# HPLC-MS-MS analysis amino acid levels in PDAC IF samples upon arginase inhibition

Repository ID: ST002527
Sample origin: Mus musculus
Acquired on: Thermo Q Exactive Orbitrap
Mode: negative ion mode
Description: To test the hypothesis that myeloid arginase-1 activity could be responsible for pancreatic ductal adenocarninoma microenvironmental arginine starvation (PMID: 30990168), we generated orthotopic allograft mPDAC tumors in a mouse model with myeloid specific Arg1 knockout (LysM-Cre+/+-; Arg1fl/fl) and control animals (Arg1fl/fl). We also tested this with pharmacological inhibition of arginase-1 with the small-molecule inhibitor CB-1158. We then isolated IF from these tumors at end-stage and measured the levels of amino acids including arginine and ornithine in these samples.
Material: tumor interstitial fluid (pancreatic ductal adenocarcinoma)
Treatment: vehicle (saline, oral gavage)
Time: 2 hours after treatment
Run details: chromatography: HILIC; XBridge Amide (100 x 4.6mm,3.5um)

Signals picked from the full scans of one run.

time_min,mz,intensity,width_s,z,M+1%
4.67,201.8021,2.9e4,28,-,-
4.70,199.8051,1.2e5,35,-,-
4.70,209.9388,2.8e4,29,-,-
4.70,209.9575,2.6e4,25,-,-
4.72,197.8080,3.2e5,37,-,-
4.72,195.8109,2.4e5,34,-,-
4.72,136.8983,4.3e4,10,-,-
4.72,112.9994,2.1e4,40,-,-
4.72,163.1129,1.7e4,7,-,-
4.72,169.0871,1.7e4,9,-,-
4.74,167.8369,1.4e5,44,-,-
4.74,156.9978,7.4e4,10,-,-
4.74,173.8290,2.7e4,28,-,-
4.74,120.0568,1.8e4,26,-,-
4.77,134.8889,5.8e4,34,-,-
4.77,220.8732,3.7e4,37,-,-
4.77,243.1965,3.0e4,15,-,-
4.77,66.0115,2.8e4,48,-,-
4.77,138.8602,2.2e4,16,-,-
4.79,91.0303,4.1e5,51,-,-
4.79,92.0256,1.8e5,71,-,-
4.79,105.0458,1.5e5,190,-,-
4.79,218.8765,1.1e5,37,-,-
4.79,194.9060,5.5e4,32,-,-
4.79,171.8744,2.8e4,45,-,-
4.79,82.0414,2.4e4,28,-,-
4.79,138.8960,2.1e4,20,-,-
4.79,139.9757,1.8e4,22,-,-
4.79,150.9979,1.8e4,25,-,-
4.79,125.0435,1.7e4,18,-,-
4.79,128.0256,1.7e4,16,-,-
4.82,61.9903,7.3e4,12,-,-
4.82,60.0198,4.1e4,26,-,-
4.82,254.9952,2.0e4,6,-,-
4.84,239.1653,2.9e5,15,1,15
4.84,82.0301,9.1e4,185,-,-
4.84,144.8664,2.3e4,37,-,-
4.84,172.8426,2.2e4,12,-,-
4.84,267.2330,2.0e4,21,-,-
4.84,165.0670,2.0e4,34,-,-
4.84,174.8397,2.0e4,20,-,-
4.84,265.1810,1.9e4,16,-,-
4.84,192.0668,1.8e4,34,-,-
4.87,153.8687,2.4e5,28,-,-
4.87,216.8804,1.9e5,38,-,-
4.87,110.9758,1.4e5,44,-,-
4.87,114.9363,1.3e5,28,-,-
4.87,148.9703,4.6e4,40,-,-
4.87,150.8897,2.5e4,28,-,-
4.87,187.0401,2.2e4,15,-,-
4.87,87.0203,1.7e4,16,-,-
4.87,222.9523,1.7e4,13,-,-
4.89,160.9115,2.6e5,48,-,-
4.89,190.8595,9.6e4,16,-,-
4.89,192.8563,6.0e4,19,-,-
4.89,160.8685,3.6e4,42,-,-
4.89,197.9062,3.1e4,13,-,-
4.89,308.9113,2.6e4,20,-,-
4.89,157.8628,2.3e4,28,-,-
4.89,223.7983,1.9e4,22,-,-
4.92,225.9267,2.3e5,20,-,-
4.92,106.0410,5.6e4,116,-,-
4.92,62.0394,5.6e4,10,-,-
4.92,62.0014,5.0e4,20,-,-
4.92,171.8855,4.2e4,6,-,-
4.92,120.0317,3.6e4,79,-,-
4.92,194.8557,2.5e4,22,-,-
4.92,183.0494,2.0e4,15,-,-
4.92,176.8435,2.0e4,19,-,-
4.92,133.0409,1.9e4,31,-,-
4.92,231.9435,1.7e4,9,-,-
4.94,244.8971,5.4e5,7,1,11
4.94,161.9137,5.0e5,12,-,-
4.94,143.9915,2.8e5,32,-,-
4.94,217.8783,2.0e5,9,-,-
4.94,155.8658,1.5e5,26,-,-
4.94,63.9925,1.2e5,19,-,-
4.94,159.9393,1.1e5,29,-,-
4.94,364.8433,1.1e5,12,-,-
4.94,249.8920,6.6e4,12,-,-
4.94,219.8752,6.2e4,9,-,-
4.94,465.7946,5.9e4,9,-,-
4.94,62.9853,5.3e4,16,-,-
4.94,449.8212,5.1e4,12,-,-
4.94,348.8695,4.6e4,13,-,-
4.94,247.9178,4.4e4,12,-,-
4.94,61.9369,4.1e4,13,-,-
4.94,61.9939,3.5e4,15,-,-
4.94,79.0304,3.2e4,83,-,-
4.94,196.8534,2.9e4,18,-,-
4.94,147.9631,2.8e4,38,-,-
4.94,433.8467,2.4e4,7,-,-
4.94,143.0543,2.4e4,54,-,-
4.94,104.0353,2.4e4,50,-,-
4.94,422.8020,2.1e4,20,-,-
4.94,366.8415,2.0e4,10,-,-
4.94,231.1756,1.9e4,12,-,-
4.94,237.0019,1.8e4,15,-,-
4.94,156.8659,1.8e4,25,-,-
4.96,132.9003,6.1e5,23,-,-
4.96,159.9655,2.7e5,20,-,-
4.96,248.9734,1.4e5,92,-,-
4.96,138.8902,1.2e5,22,-,-
4.96,61.9900,1.1e5,12,-,-
4.96,164.9381,1.0e5,16,-,-
4.96,124.9840,9.8e4,16,-,-
4.96,263.8914,7.8e4,15,-,-
4.96,263.0158,6.2e4,15,-,-
4.96,175.0248,6.2e4,22,-,-
4.96,156.9837,4.1e4,7,-,-
4.96,61.8866,4.1e4,10,-,-
4.96,61.9920,3.4e4,19,-,-
4.96,156.9447,3.4e4,48,-,-
4.96,235.0345,3.3e4,28,-,-
4.96,61.9825,3.1e4,18,-,-
4.96,134.5688,2.5e4,22,-,-
4.96,110.0360,2.3e4,48,-,-
4.96,438.7765,2.2e4,10,-,-
4.99,158.9120,2.7e5,47,-,-
4.99,254.0154,5.8e4,21,-,-
4.99,109.0044,5.4e4,88,-,-
4.99,337.8243,3.2e4,13,-,-
4.99,401.2412,2.4e4,22,-,-
4.99,157.0057,2.4e4,48,-,-
4.99,339.2004,2.2e4,23,-,-
4.99,186.1136,1.8e4,12,-,-
5.01,158.9392,6.3e5,51,-,-
5.01,135.9210,4.4e5,23,-,-
5.01,119.9470,3.2e5,48,-,-
5.01,121.9441,1.3e5,48,-,-
5.01,137.9180,1.3e5,23,-,-
5.01,156.9979,7.2e4,13,-,-
5.01,123.0565,3.1e4,53,-,-
5.01,143.0360,2.8e4,25,-,-
5.01,236.8728,2.8e4,19,-,-
5.01,137.9407,2.3e4,13,-,-
5.01,99.9254,2.2e4,26,-,-
5.01,418.9973,2.0e4,9,-,-
5.04,108.9020,1.8e5,9,-,-
5.04,160.9355,1.8e5,23,-,-
5.04,110.8990,1.3e5,9,-,-
5.04,219.0147,1.1e5,28,-,-
5.04,94.9251,1.0e5,7,-,-
5.04,117.9288,9.0e4,58,-,-
5.04,216.0149,7.7e4,90,-,-
5.04,447.1348,5.8e4,10,-,-
5.04,347.0261,5.8e4,7,-,-
5.04,391.9781,5.5e4,7,-,-
5.04,96.0092,4.8e4,90,-,-
5.04,191.1078,4.4e4,80,-,-
5.04,398.0320,4.3e4,84,-,-
5.04,94.0299,3.4e4,72,-,-
5.04,311.2957,3.4e4,103,-,-
5.04,297.1532,2.6e4,22,-,-
5.04,118.9270,2.2e4,6,-,-
5.06,92.9280,1.5e5,7,-,-
5.06,177.0407,1.4e5,10,-,-
5.06,237.1497,1.2e5,13,-,-
5.06,301.0517,6.4e4,25,-,-
5.06,243.0275,3.0e4,6,-,-
5.09,215.1653,6.7e5,7,1,12
5.09,448.1959,3.0e5,4,-,-
5.09,267.0906,9.6e4,11,-,-
5.09,191.0563,7.0e4,13,-,-
5.09,177.0922,4.9e4,7,-,-
5.09,163.0402,4.4e4,12,-,-
5.09,126.9360,4.4e4,7,-,-
5.09,241.0123,4.3e4,14,-,-
5.09,293.1761,3.7e4,23,-,-
5.11,185.1185,6.8e5,9,1,11
5.11,333.1114,6.4e5,7,1,16
5.11,253.1448,4.1e5,6,-,-
5.11,483.1771,2.8e5,6,-,-
5.11,171.0777,2.6e5,7,-,-
5.11,211.1341,2.4e5,7,-,-
5.11,241.0723,2.4e5,6,-,-
5.11,335.2233,2.2e5,7,-,-
5.11,160.0405,1.9e5,7,-,-
5.11,163.0766,1.6e5,6,-,-
5.11,221.0821,1.6e5,6,-,-
5.11,141.0922,1.5e5,9,-,-
5.11,496.2741,1.5e5,4,-,-
5.11,497.1675,1.5e5,6,-,-
5.11,181.0508,1.3e5,7,-,-
5.11,183.1028,1.3e5,9,-,-
5.11,250.1660,1.2e5,7,-,-
5.11,467.2029,1.2e5,6,-,-
5.11,255.0879,1.1e5,6,-,-
5.11,283.1917,1.0e5,6,-,-
5.11,207.1028,1.0e5,7,-,-
5.11,192.9458,9.8e4,4,-,-
5.11,199.1341,8.7e4,9,-,-
5.11,481.1876,8.3e4,6,-,-
5.11,126.0561,8.1e4,7,-,-
5.11,485.1247,8.0e4,6,-,-
5.11,163.0614,7.9e4,7,-,-
5.11,311.2230,7.6e4,7,-,-
5.11,360.1304,7.4e4,7,-,-
5.11,201.1498,6.9e4,11,-,-
5.11,249.0775,6.8e4,6,-,-
